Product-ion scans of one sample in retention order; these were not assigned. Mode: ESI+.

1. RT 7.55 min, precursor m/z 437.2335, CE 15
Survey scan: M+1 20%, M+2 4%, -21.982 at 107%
(120.081,1);(172.088,1);(198.067,1);(437.234,100)

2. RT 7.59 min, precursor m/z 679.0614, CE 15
(129.102,100);(130.106,12);(185.090,10);(213.087,18);(226.118,26);(240.133,22);(585.251,12);(635.520,15);(652.333,11);(655.538,30);(655.743,33);(655.942,30);(656.140,27);(656.346,21);(656.547,11);(661.336,11);(661.543,10);(661.743,10)

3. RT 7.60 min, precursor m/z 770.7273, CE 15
(129.102,31);(130.050,3);(185.094,3);(209.091,4);(213.086,5);(226.117,8);(240.134,7);(658.828,6);(745.130,3);(745.377,3);(763.900,3);(764.902,3);(767.389,3);(767.566,3);(767.725,6);(768.063,3);(768.229,6);(770.726,100)

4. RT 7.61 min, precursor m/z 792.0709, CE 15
(129.067,3);(129.102,24);(213.085,6);(226.119,7);(240.132,5);(745.128,3);(751.721,5);(764.888,3);(773.642,3);(774.142,3);(776.728,3);(779.892,3);(788.903,9);(789.228,5);(789.245,4);(789.416,4);(789.564,5);(792.070,100)

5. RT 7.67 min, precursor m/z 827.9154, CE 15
(129.103,61);(175.120,15);(483.060,25);(635.358,14);(769.302,17);(792.089,15);(792.725,19);(810.748,23);(811.261,19);(814.720,22);(816.574,14);(819.179,26);(819.434,17);(822.418,15);(825.241,15);(826.315,18);(826.409,19);(827.917,100)

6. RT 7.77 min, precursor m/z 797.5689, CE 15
(129.104,100);(226.117,30);(433.207,28);(735.517,29);(786.068,32);(788.571,34);(788.750,29);(788.890,44);(789.073,33);(789.239,31);(794.568,35);(794.732,71);(794.897,30);(794.913,29);(795.068,32);(795.387,35);(795.503,29);(797.566,84)

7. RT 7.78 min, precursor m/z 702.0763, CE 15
(129.102,100);(171.078,18);(201.121,17);(209.094,23);(222.124,26);(508.273,16);(618.813,21);(622.543,21);(624.851,21);(652.534,22);(655.545,16);(655.942,34);(657.333,20);(660.537,17);(682.617,18);(684.554,19);(689.056,29);(693.654,24)

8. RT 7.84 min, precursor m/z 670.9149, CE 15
(102.056,16);(129.102,100);(141.101,23);(200.103,19);(226.118,26);(240.132,15);(489.277,20);(601.291,18);(629.504,15);(630.709,17);(631.929,36);(633.326,15);(635.516,22);(652.128,17);(655.741,29);(655.936,39);(656.343,17);(658.734,17)

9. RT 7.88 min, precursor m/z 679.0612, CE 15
(129.102,100);(205.097,11);(226.117,18);(240.136,13);(284.852,14);(631.714,21);(635.320,18);(635.710,11);(644.321,11);(655.538,27);(655.742,66);(655.942,51);(656.334,13);(656.362,13);(658.054,14);(661.362,14);(661.735,19);(679.055,19)

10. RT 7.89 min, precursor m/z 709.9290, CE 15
(115.088,17);(129.102,100);(185.091,21);(213.089,15);(226.121,28);(536.283,17);(619.304,16);(655.539,17);(655.741,48);(655.941,21);(656.342,18);(660.110,17);(673.025,17);(673.876,17);(696.350,21);(704.780,15);(707.496,18);(707.781,25)

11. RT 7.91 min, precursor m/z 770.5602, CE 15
(129.101,100);(136.076,22);(226.121,23);(479.208,19);(668.677,23);(678.503,19);(698.833,22);(710.700,19);(711.120,24);(718.112,23);(719.301,19);(722.875,19);(724.077,20);(724.845,19);(732.722,20);(734.337,25);(745.389,26);(770.557,72)

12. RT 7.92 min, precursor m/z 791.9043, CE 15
(102.053,25);(129.103,93);(185.093,27);(213.083,23);(226.120,61);(639.302,25);(696.912,26);(749.360,24);(768.758,25);(769.378,22);(772.627,23);(773.655,26);(779.748,26);(786.138,27);(787.601,40);(789.392,25);(790.392,26);(791.904,100)

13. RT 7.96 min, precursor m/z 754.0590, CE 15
(120.080,40);(129.102,73);(171.075,27);(226.114,26);(323.168,29);(669.572,25);(677.716,26);(680.360,33);(704.064,23);(704.339,32);(708.338,31);(711.777,35);(725.337,28);(733.787,33);(740.366,31);(747.148,27);(750.511,29);(754.057,100)

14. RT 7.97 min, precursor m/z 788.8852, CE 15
(110.072,35);(129.103,75);(136.061,52);(169.097,36);(566.609,52);(614.370,48);(717.191,36);(736.537,52);(755.579,38);(761.305,50);(773.312,36);(773.769,38);(780.236,45);(782.052,34);(782.945,54);(783.245,56);(786.060,34);(788.880,100)

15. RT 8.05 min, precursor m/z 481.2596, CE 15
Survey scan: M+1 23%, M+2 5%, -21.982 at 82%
(481.260,100)

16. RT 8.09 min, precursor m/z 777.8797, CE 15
(112.040,70);(129.102,90);(130.050,55);(133.061,71);(144.065,49);(189.085,45);(227.063,99);(245.076,92);(288.115,74);(299.106,54);(316.115,100);(387.154,55);(715.348,61);(767.424,49);(773.137,66);(773.397,59);(773.870,55);(776.379,48)

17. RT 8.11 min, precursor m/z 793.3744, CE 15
(129.102,51);(133.062,64);(169.097,96);(185.091,62);(467.092,48);(510.282,53);(755.603,56);(761.827,56);(767.178,54);(774.385,97);(775.492,62);(779.410,56);(783.387,75);(786.771,100);(790.719,47);(790.823,46);(791.366,57);(793.372,71)

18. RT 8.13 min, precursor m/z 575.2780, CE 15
(110.070,76);(127.085,48);(129.103,92);(136.061,73);(145.052,100);(207.124,48);(267.107,48);(394.125,47);(442.679,51);(448.536,50);(492.192,46);(496.750,48);(533.221,82);(543.784,53);(550.113,65);(553.789,57);(554.949,51);(572.650,48)

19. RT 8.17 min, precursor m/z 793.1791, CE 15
(110.070,46);(316.115,50);(723.350,43);(747.925,39);(754.657,38);(756.594,38);(769.639,37);(782.543,43);(785.688,50);(785.726,40);(787.358,37);(789.371,100);(789.588,63);(789.971,60);(790.346,46);(790.548,37);(791.116,65);(791.642,37)

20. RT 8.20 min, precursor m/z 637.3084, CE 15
(131.080,27);(155.083,25);(185.094,28);(226.118,22);(264.171,21);(321.117,26);(360.714,23);(369.210,24);(373.959,29);(431.218,24);(500.312,21);(512.935,22);(533.593,24);(555.253,26);(586.823,24);(631.300,24);(634.989,21);(637.309,100)

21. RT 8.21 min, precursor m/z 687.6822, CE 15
(110.070,71);(129.102,97);(136.076,94);(140.082,58);(200.139,62);(207.112,57);(240.134,57);(255.145,88);(447.712,56);(494.751,71);(518.217,57);(546.316,57);(635.524,58);(653.609,56);(665.269,70);(669.817,56);(678.365,57);(678.793,100)

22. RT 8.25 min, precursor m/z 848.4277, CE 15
(687.388,39);(738.646,50);(767.272,39);(797.879,36);(803.375,42);(803.826,36);(806.493,44);(824.454,37);(825.536,65);(830.260,37);(832.122,35);(834.695,42);(835.566,35);(836.006,55);(838.588,35);(844.415,38);(845.977,35);(848.423,100)

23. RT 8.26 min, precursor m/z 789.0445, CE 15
(120.080,22);(129.103,42);(515.753,26);(562.237,43);(642.744,22);(643.325,26);(671.348,26);(693.327,26);(697.563,23);(708.719,30);(720.294,23);(759.646,23);(762.715,44);(770.196,22);(783.375,26);(785.600,24);(785.958,24);(789.050,100)

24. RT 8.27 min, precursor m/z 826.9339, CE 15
(110.072,38);(129.102,100);(226.118,45);(561.238,35);(653.359,58);(726.331,34);(748.327,51);(748.608,52);(785.891,33);(788.583,34);(813.520,52);(818.862,33);(821.703,70);(822.375,37);(823.919,33);(825.237,49);(825.349,52);(826.931,79)

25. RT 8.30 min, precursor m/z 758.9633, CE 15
(129.104,81);(136.079,94);(159.076,52);(199.069,86);(227.062,100);(227.105,51);(629.480,73);(679.590,55);(679.856,60);(694.640,53);(706.054,59);(720.358,64);(732.175,55);(738.008,57);(739.581,56);(740.058,64);(743.863,66);(757.396,70)

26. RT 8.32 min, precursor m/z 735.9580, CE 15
(110.073,73);(129.102,100);(136.075,79);(187.110,79);(652.328,72);(683.329,49);(684.298,87);(687.326,50);(693.893,52);(711.790,64);(716.923,53);(719.300,83);(721.287,52);(723.337,77);(727.358,73);(727.854,48);(730.565,57);(733.365,71)

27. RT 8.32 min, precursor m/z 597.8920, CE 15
(110.070,75);(129.102,100);(136.061,81);(136.077,80);(226.114,47);(279.994,54);(331.412,57);(345.714,47);(409.847,51);(487.206,43);(501.211,50);(507.067,43);(526.632,43);(550.297,50);(562.278,44);(564.600,45);(586.291,44);(592.083,82)

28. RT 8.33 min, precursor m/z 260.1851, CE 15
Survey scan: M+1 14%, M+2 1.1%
(111.891,21);(117.064,20);(121.084,20);(131.919,29);(144.102,100);(144.899,24);(145.050,29);(171.094,27);(174.990,19);(178.048,22);(180.918,22);(201.875,23);(204.054,22);(206.981,18);(218.012,22);(229.187,24);(245.079,26);(260.185,53)

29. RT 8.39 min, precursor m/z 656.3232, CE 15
(110.071,48);(120.081,69);(129.104,100);(155.081,88);(163.997,66);(183.129,49);(193.136,60);(445.223,48);(471.725,55);(526.971,44);(547.726,50);(558.145,47);(559.506,48);(565.799,61);(608.969,59);(645.609,45);(654.290,51);(656.320,72)

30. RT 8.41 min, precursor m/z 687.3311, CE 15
(101.074,53);(129.102,58);(169.130,100);(171.074,54);(212.115,76);(314.189,56);(489.211,58);(568.538,71);(637.321,67);(644.054,56);(661.741,60);(674.352,58);(674.864,67);(678.021,56);(679.265,54);(679.304,59);(683.375,58);(685.351,73)

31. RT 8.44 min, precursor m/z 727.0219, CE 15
(155.081,49);(221.746,60);(321.947,46);(344.110,75);(472.168,100);(543.202,54);(568.297,48);(629.341,54);(679.875,51);(689.347,61);(695.100,60);(695.158,59);(721.016,51);(721.689,53);(722.006,55);(722.340,57);(724.480,50);(725.063,59)

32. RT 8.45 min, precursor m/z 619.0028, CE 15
(120.081,33);(129.102,33);(136.073,15);(141.104,26);(254.165,13);(512.285,14);(520.934,18);(547.346,13);(550.208,15);(563.644,12);(572.828,13);(575.330,12);(583.474,24);(584.823,13);(613.329,22);(613.811,13);(614.074,17);(619.002,100)

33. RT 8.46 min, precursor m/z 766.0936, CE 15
(110.073,20);(129.102,21);(195.115,11);(226.117,14);(495.770,11);(515.438,11);(604.274,12);(652.279,15);(715.658,20);(735.617,12);(738.409,19);(738.919,14);(742.319,10);(754.558,11);(757.797,15);(761.623,10);(766.083,49);(766.097,100)

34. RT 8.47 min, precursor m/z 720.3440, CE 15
(195.116,16);(212.101,18);(583.315,25);(619.957,19);(621.732,15);(628.184,23);(642.954,19);(647.989,15);(672.277,15);(675.744,22);(681.628,16);(686.038,15);(691.344,15);(702.749,22);(714.692,19);(715.014,15);(720.333,18);(720.353,100)

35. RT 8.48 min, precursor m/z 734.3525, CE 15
(129.101,31);(595.555,30);(665.778,41);(669.974,36);(671.654,32);(675.238,34);(678.821,47);(690.333,38);(691.457,35);(692.591,44);(694.320,39);(720.332,32);(726.889,46);(729.324,100);(730.688,35);(731.796,34);(732.562,33);(734.347,51)

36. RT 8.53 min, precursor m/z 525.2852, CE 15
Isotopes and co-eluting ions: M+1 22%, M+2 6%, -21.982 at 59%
(525.286,100)

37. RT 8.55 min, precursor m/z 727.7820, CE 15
(129.102,61);(169.132,63);(197.130,63);(237.083,62);(463.053,79);(491.760,65);(512.301,72);(513.774,85);(562.206,100);(568.044,74);(576.271,60);(599.274,77);(672.096,64);(687.332,65);(699.866,68);(715.807,92);(720.033,83);(723.397,68)

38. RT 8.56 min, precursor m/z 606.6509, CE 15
(120.082,60);(127.087,41);(129.104,100);(130.067,44);(266.152,50);(319.147,44);(425.092,41);(521.264,64);(536.054,42);(538.545,51);(540.235,52);(554.390,40);(560.326,40);(592.304,69);(597.813,49);(600.301,58);(602.963,47);(605.129,77)

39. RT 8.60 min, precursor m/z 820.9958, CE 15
(136.077,80);(143.082,61);(172.052,57);(185.091,100);(256.125,63);(398.195,51);(655.305,52);(754.070,60);(762.869,75);(785.041,52);(797.831,66);(798.600,50);(803.134,68);(805.394,51);(807.202,71);(808.344,93);(813.613,80);(817.662,56)

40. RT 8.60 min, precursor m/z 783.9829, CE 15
(129.102,47);(136.061,100);(136.076,28);(348.068,40);(439.095,34);(439.107,43);(440.100,28);(645.335,36);(660.003,30);(707.341,41);(720.224,40);(734.924,28);(737.100,44);(747.869,27);(752.405,57);(765.361,48);(773.841,27);(779.729,30)

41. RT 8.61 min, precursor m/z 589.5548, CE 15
(110.070,58);(120.081,66);(129.103,58);(132.083,43);(159.078,46);(177.110,68);(244.131,44);(255.070,60);(342.746,57);(443.764,50);(462.203,49);(471.752,57);(489.762,47);(536.096,100);(554.757,48);(554.990,53);(559.297,69);(562.552,49)

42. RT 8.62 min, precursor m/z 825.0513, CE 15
(128.081,53);(187.109,62);(481.049,50);(719.357,61);(720.354,61);(733.769,51);(742.140,85);(766.377,51);(783.350,53);(786.788,55);(787.526,68);(798.680,59);(811.397,100);(811.934,77);(812.632,53);(813.402,69);(816.816,59);(823.383,52)

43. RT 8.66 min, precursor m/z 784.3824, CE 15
(136.061,100);(348.071,33);(421.088,22);(439.098,77);(439.109,27);(671.060,23);(711.382,40);(722.135,26);(747.137,26);(749.099,28);(749.360,24);(756.591,23);(758.974,31);(761.291,22);(761.370,30);(768.566,24);(776.012,40);(777.385,40)

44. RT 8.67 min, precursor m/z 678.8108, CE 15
(110.072,51);(120.081,100);(157.096,45);(195.112,43);(207.115,51);(410.238,39);(436.366,44);(456.243,46);(520.245,41);(557.046,62);(565.344,51);(598.252,38);(599.379,53);(599.394,52);(602.016,56);(609.996,38);(645.263,48);(668.961,45)

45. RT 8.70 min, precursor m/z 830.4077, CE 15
(155.081,53);(197.089,72);(605.263,54);(744.131,53);(761.320,79);(770.314,53);(781.278,63);(785.375,84);(789.370,100);(790.403,54);(809.403,77);(813.847,66);(814.135,70);(815.881,61);(821.377,65);(823.405,55);(824.863,63);(830.408,58)

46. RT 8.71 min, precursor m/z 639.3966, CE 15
(110.073,100);(120.080,63);(121.076,38);(129.101,42);(136.076,40);(143.079,40);(146.065,64);(155.082,55);(157.098,47);(212.102,40);(342.196,47);(410.189,40);(470.913,70);(573.519,40);(618.350,40);(621.046,43);(626.956,57);(635.948,66)

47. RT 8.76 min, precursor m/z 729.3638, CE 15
(129.103,100);(172.116,50);(310.695,44);(463.735,71);(576.164,60);(618.629,47);(628.004,56);(659.061,54);(683.064,57);(697.287,62);(706.612,49);(714.024,50);(714.931,44);(715.423,50);(718.923,48);(720.151,61);(721.343,53);(729.359,52)

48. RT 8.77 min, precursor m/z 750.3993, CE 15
(110.071,100);(120.080,58);(159.089,56);(244.131,57);(542.188,59);(623.837,61);(624.347,100);(624.851,82);(691.347,64);(704.346,58);(704.592,59);(714.050,57);(714.376,56);(733.124,60);(735.789,97);(738.861,60);(745.671,65);(750.391,98)

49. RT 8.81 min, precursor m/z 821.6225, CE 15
(226.115,44);(677.349,62);(681.291,46);(742.224,39);(750.209,44);(754.733,42);(760.911,47);(762.154,100);(764.290,49);(779.129,58);(781.351,39);(782.402,39);(789.100,58);(798.687,39);(798.747,47);(802.381,39);(808.432,60);(819.954,50)

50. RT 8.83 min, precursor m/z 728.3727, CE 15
(102.060,56);(110.070,53);(129.102,80);(214.126,57);(235.104,54);(534.234,82);(594.354,68);(637.294,52);(681.631,76);(682.687,66);(713.969,52);(716.361,100);(716.677,57);(716.742,54);(719.926,69);(720.184,64);(721.362,58);(722.346,59)

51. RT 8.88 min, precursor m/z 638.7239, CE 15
(110.072,54);(115.086,60);(129.102,98);(136.076,57);(183.152,80);(198.124,51);(220.104,54);(329.158,52);(377.168,60);(509.287,56);(514.106,51);(515.855,56);(520.250,93);(556.703,60);(570.684,100);(574.076,65);(574.879,58);(615.061,52)

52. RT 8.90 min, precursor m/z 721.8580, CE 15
(129.101,68);(129.106,56);(136.074,100);(259.090,57);(395.201,57);(590.331,57);(649.646,60);(671.405,74);(674.298,66);(684.306,58);(692.372,65);(704.396,57);(704.969,62);(705.025,56);(707.588,64);(708.737,60);(712.871,60);(719.325,89)

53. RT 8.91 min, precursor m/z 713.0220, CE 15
(130.051,66);(170.046,57);(226.116,68);(264.334,60);(287.842,57);(496.747,90);(503.613,62);(585.292,93);(588.534,57);(602.584,100);(620.085,57);(637.313,55);(652.977,60);(660.786,62);(694.875,92);(699.169,61);(705.633,86);(710.792,57)

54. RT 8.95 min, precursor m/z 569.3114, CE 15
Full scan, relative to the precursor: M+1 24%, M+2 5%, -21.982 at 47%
(569.312,100)

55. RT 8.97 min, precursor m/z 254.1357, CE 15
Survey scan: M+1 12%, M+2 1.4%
(123.027,17);(145.121,17);(146.095,14);(149.046,21);(159.067,13);(163.072,13);(174.092,79);(175.089,25);(179.104,50);(180.919,22);(188.035,12);(194.963,35);(195.954,18);(196.937,37);(197.109,17);(207.156,37);(236.974,22);(254.134,100)

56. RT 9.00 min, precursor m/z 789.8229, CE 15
(129.102,63);(718.116,47);(744.569,42);(761.605,44);(768.840,53);(770.721,55);(771.826,43);(773.257,41);(777.327,39);(780.608,42);(781.070,88);(781.744,42);(784.005,39);(786.233,49);(786.628,100);(786.820,70);(787.568,47);(789.821,91)

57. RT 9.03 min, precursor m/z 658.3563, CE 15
(120.083,50);(129.069,34);(129.104,100);(201.123,38);(249.050,36);(415.142,36);(473.787,31);(499.240,36);(533.247,30);(539.836,32);(564.751,31);(582.054,31);(586.794,56);(620.293,36);(624.144,40);(627.647,35);(634.824,36);(640.603,37)

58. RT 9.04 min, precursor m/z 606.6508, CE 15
(120.082,100);(127.085,59);(136.074,39);(166.086,46);(180.098,64);(199.074,38);(215.138,52);(328.158,56);(401.871,38);(407.744,38);(439.237,47);(501.775,43);(523.737,46);(539.532,37);(542.267,68);(588.372,43);(596.299,39);(598.689,65)

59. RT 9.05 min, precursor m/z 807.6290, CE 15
(129.103,70);(461.076,66);(540.271,50);(698.216,69);(708.789,100);(708.898,49);(719.326,53);(728.563,53);(751.118,49);(757.388,52);(758.377,82);(761.345,51);(765.693,49);(773.712,49);(799.886,73);(800.147,62);(801.083,66);(807.633,96)

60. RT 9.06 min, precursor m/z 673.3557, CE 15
(129.102,100);(226.156,56);(251.148,60);(327.164,63);(331.151,69);(395.428,57);(561.287,81);(568.535,57);(589.628,66);(605.077,69);(616.269,52);(641.350,64);(650.993,54);(659.853,58);(660.826,57);(663.731,57);(664.774,58);(668.327,79)

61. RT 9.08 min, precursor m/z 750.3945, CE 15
(129.102,72);(153.103,100);(199.179,44);(201.104,37);(539.806,48);(692.342,40);(692.355,53);(692.612,63);(692.859,49);(702.340,39);(713.033,46);(719.022,45);(719.367,49);(725.038,40);(742.004,44);(745.862,51);(747.200,40);(750.383,68)

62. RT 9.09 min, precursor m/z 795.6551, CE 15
(183.151,10);(211.147,17);(212.100,13);(647.154,9);(689.074,10);(707.207,10);(711.356,9);(752.124,11);(765.887,12);(772.737,12);(775.378,10);(779.379,12);(783.387,10);(787.276,9);(788.478,11);(790.472,10);(791.412,13);(795.652,100)

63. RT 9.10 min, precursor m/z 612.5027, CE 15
(110.072,55);(120.081,59);(129.066,72);(129.103,55);(156.079,100);(159.091,56);(187.144,53);(198.091,54);(355.074,38);(484.258,37);(498.564,48);(563.876,44);(569.606,40);(570.307,41);(578.304,38);(603.652,46);(605.957,40);(608.557,38)

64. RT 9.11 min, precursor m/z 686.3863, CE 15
(129.100,25);(155.083,22);(227.134,22);(236.135,20);(294.684,20);(511.286,24);(518.772,26);(547.258,32);(559.805,45);(559.822,100);(560.309,54);(560.323,40);(587.992,33);(612.811,27);(638.021,24);(646.958,21);(677.347,25);(686.388,21)

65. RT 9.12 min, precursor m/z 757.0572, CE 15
(110.072,100);(119.020,64);(156.078,54);(266.146,58);(452.208,82);(543.298,72);(582.249,52);(653.856,79);(677.478,88);(701.650,53);(726.660,63);(737.888,64);(739.348,74);(741.078,64);(745.998,64);(748.357,60);(752.900,66);(753.209,72)

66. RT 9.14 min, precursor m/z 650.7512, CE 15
(110.070,55);(120.079,46);(129.104,100);(169.134,44);(215.064,41);(388.663,48);(475.806,88);(541.267,57);(546.921,40);(554.623,51);(558.961,39);(586.298,53);(590.075,53);(593.254,49);(624.001,66);(639.575,76);(644.659,42);(645.838,51)

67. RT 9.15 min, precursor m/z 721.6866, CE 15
(110.070,33);(129.103,100);(165.105,30);(169.097,37);(226.117,34);(347.676,38);(418.190,44);(546.092,34);(554.581,35);(584.286,43);(641.901,41);(672.130,45);(677.360,39);(685.341,33);(698.279,34);(698.841,32);(712.836,31);(719.060,31)

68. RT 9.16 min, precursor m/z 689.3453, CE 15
(101.071,65);(120.081,70);(157.107,54);(166.060,52);(443.173,59);(523.229,59);(526.280,53);(631.844,61);(639.326,51);(646.802,83);(652.352,51);(655.360,55);(658.337,76);(660.171,100);(662.550,91);(670.981,56);(681.202,52);(687.351,53)

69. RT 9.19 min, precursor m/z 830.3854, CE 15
(129.102,72);(370.948,50);(429.235,43);(633.031,48);(649.818,45);(653.615,42);(661.351,45);(754.292,47);(759.718,58);(779.379,55);(792.362,61);(793.753,53);(797.672,46);(818.904,46);(822.162,55);(825.755,76);(826.034,47);(828.792,100)

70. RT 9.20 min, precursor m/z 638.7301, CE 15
(115.088,34);(120.081,34);(129.103,64);(136.077,33);(139.088,33);(365.192,32);(456.743,46);(461.242,37);(514.661,48);(535.278,34);(566.637,34);(572.303,100);(607.646,37);(616.096,35);(618.647,33);(621.299,33);(633.001,49);(636.665,43)

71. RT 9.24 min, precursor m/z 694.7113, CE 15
(129.103,14);(432.263,17);(438.192,17);(564.307,13);(590.161,22);(604.338,25);(627.697,14);(630.274,14);(643.538,18);(645.011,20);(658.286,13);(667.083,14);(672.049,14);(675.096,26);(679.682,16);(689.046,14);(689.366,17);(694.710,100)

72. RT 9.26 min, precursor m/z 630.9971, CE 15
(120.080,100);(129.067,81);(129.102,92);(136.076,76);(202.109,83);(383.200,64);(480.581,62);(526.321,52);(549.562,71);(554.007,54);(560.228,47);(573.273,54);(582.916,46);(588.634,46);(597.581,49);(612.337,54);(625.924,47);(628.886,82)

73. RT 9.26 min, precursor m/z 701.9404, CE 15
(115.088,57);(120.080,76);(129.101,90);(132.079,45);(136.074,83);(283.842,52);(546.548,72);(581.297,47);(591.996,46);(606.275,48);(610.829,48);(620.460,58);(620.968,53);(637.099,52);(668.837,52);(680.921,62);(696.937,59);(701.940,100)

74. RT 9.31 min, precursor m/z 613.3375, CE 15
(613.338,100)

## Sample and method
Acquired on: Waters SYNAPT G2-S
